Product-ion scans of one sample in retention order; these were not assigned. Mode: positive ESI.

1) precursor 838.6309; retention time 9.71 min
117.0908 19
133.0857 15
173.1503 12
227.2006 32
233.1676 13
309.2759 87
310.2852 32
311.2935 10
365.1340 15
487.3173 12
577.5192 10
663.6102 10
680.6206 17
774.6743 10
834.7058 31
835.5485 11
835.6021 11
835.7030 59
836.3029 10
836.5425 11
836.7064 26
838.6365 100

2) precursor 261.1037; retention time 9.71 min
107.9641 47
113.0593 49
126.9733 43
135.0023 40
145.1157 51
146.0993 45
179.1452 51
190.9983 47
191.1434 45
207.1298 43
209.1556 100
225.1506 45
227.1635 45
259.0888 47

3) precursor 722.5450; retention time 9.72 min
115.0748 4
115.1092 12
117.0906 7
173.1503 13
283.2622 46
284.2653 16
321.2353 4
381.1102 8
714.0449 6
714.5452 7
715.0303 4
716.5087 4
716.9988 4
718.6231 5
719.5175 8
719.6050 4
719.8814 6
720.2133 9
720.5379 4
720.6311 33
720.8984 4
722.5517 100

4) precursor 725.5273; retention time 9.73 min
115.1115 10
117.0910 5
157.1209 5
173.1534 11
231.2000 8
233.1772 6
269.7267 5
270.2198 5
284.2645 9
301.2245 4
337.1039 5
381.1044 8
659.4565 5
714.0445 5
714.5383 6
721.3351 4
722.5505 100
722.6339 5
722.8715 4
723.0509 73
723.5568 43
725.5314 64

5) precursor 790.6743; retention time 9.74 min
105.0711 6
111.1145 6
137.0265 6
149.1260 7
201.1561 6
233.1730 7
245.0781 6
269.7145 11
308.2606 6
309.2766 74
310.2798 30
311.2903 9
365.1256 9
412.3951 6
424.3629 6
487.3615 7
591.4327 7
787.5629 7
788.5427 7
788.5823 10
788.6660 15
790.6756 100

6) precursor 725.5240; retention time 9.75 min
115.1108 5
117.0877 8
173.1531 11
175.1313 9
231.1918 5
233.1752 5
289.2354 5
337.1049 4
365.1321 5
381.1069 12
387.2656 3
405.3134 4
714.0369 9
714.5386 6
715.0426 3
722.5542 100
722.6431 4
723.0568 100
723.3240 6
723.5569 51
723.6802 4
725.5303 99

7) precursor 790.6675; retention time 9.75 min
89.0659 5
97.0991 5
107.9663 5
109.1034 5
121.0995 5
151.1137 5
167.1086 6
173.1505 5
303.1704 6
307.2633 7
309.2782 100
310.2826 14
311.2888 6
315.2856 7
338.1041 6
365.1358 6
407.2957 5
463.3280 6
782.2220 5
788.5997 13
788.6541 14
790.6761 68

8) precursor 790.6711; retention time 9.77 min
101.0589 9
109.0661 9
109.0993 11
133.0851 12
135.1180 13
137.1314 8
241.2001 8
303.2295 8
307.2600 19
309.2777 94
310.2848 26
338.1140 12
351.2239 8
365.1267 11
366.1451 8
392.1970 8
491.3260 12
678.1665 8
736.6271 8
787.5883 10
788.6672 25
790.6754 100

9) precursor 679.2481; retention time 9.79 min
173.1566 3
283.2613 12
284.2616 3
337.1029 43
338.1079 11
361.2329 5
365.1349 100
366.1370 26
379.2447 5
676.6104 5

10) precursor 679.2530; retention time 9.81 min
283.2624 11
284.2628 3
337.1039 57
338.1044 14
339.1198 6
361.2337 5
365.1343 100
366.1397 20
379.2493 5
676.6041 4
677.6096 6

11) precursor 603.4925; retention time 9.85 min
175.1300 9
185.1393 7
214.1631 6
242.9320 7
243.1801 16
255.2255 7
259.0898 6
261.1097 33
262.1115 9
265.1406 11
269.7209 12
305.2113 8
330.7402 7
353.0328 7
365.1359 100
366.1367 25
367.1374 13
387.2536 8
473.8761 8
549.4814 7
601.4876 7
603.4925 28

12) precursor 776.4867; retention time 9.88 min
105.0281 5
116.1109 6
124.9982 6
135.0009 5
159.1005 6
161.1307 5
184.8875 5
228.1591 6
229.1482 7
233.1584 7
269.7173 5
297.2483 6
327.7527 5
355.2247 5
365.1349 100
366.1397 28
367.1357 14
372.9854 6
462.2449 5
682.6296 6
727.4911 6
774.5796 7

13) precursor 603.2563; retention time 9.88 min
99.0817 11
108.0776 9
171.1103 9
175.1283 9
188.1048 9
226.9475 13
231.1905 8
232.1343 9
244.9375 8
261.1089 34
263.1555 9
303.9006 8
364.9373 9
365.1343 100
366.1403 38
367.1391 9
368.1516 10
446.3210 8
498.8211 8
506.3223 8
515.8959 9
519.7868 8

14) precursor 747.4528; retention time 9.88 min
99.0441 8
117.0898 8
132.9884 12
184.8945 10
218.9151 8
275.1844 8
309.2772 17
311.2871 8
337.1036 100
338.1060 18
365.1257 8
378.9606 9
379.9249 10
438.0392 9
450.0754 8
464.9160 8
566.8594 10
610.8707 8
679.0605 8
744.5492 9
744.8063 8
745.7561 8

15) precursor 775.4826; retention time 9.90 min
113.0296 8
226.9476 8
231.0604 7
284.1513 6
288.2041 7
298.9408 6
301.2070 6
337.2437 7
349.1917 6
364.1531 8
365.1344 100
366.1375 19
367.1401 18
426.6836 10
456.3016 10
460.8400 7
465.3752 8
496.2406 7
571.4178 6
669.7726 7
758.6031 6
773.5447 8

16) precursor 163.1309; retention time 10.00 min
91.0564 5
98.9632 10
101.0997 5
105.0329 100
106.0366 8
107.0707 14
113.9612 9
117.9350 8
118.9411 6
118.9801 5
119.9732 7
119.9906 7
121.9784 5
122.0707 6
124.9630 5
126.9636 5
127.0720 10
131.1081 6
133.9742 5
134.0271 5
143.9519 5
151.0503 5

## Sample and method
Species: Homo sapiens
Instrument: maXis
Material: skin swab
Project: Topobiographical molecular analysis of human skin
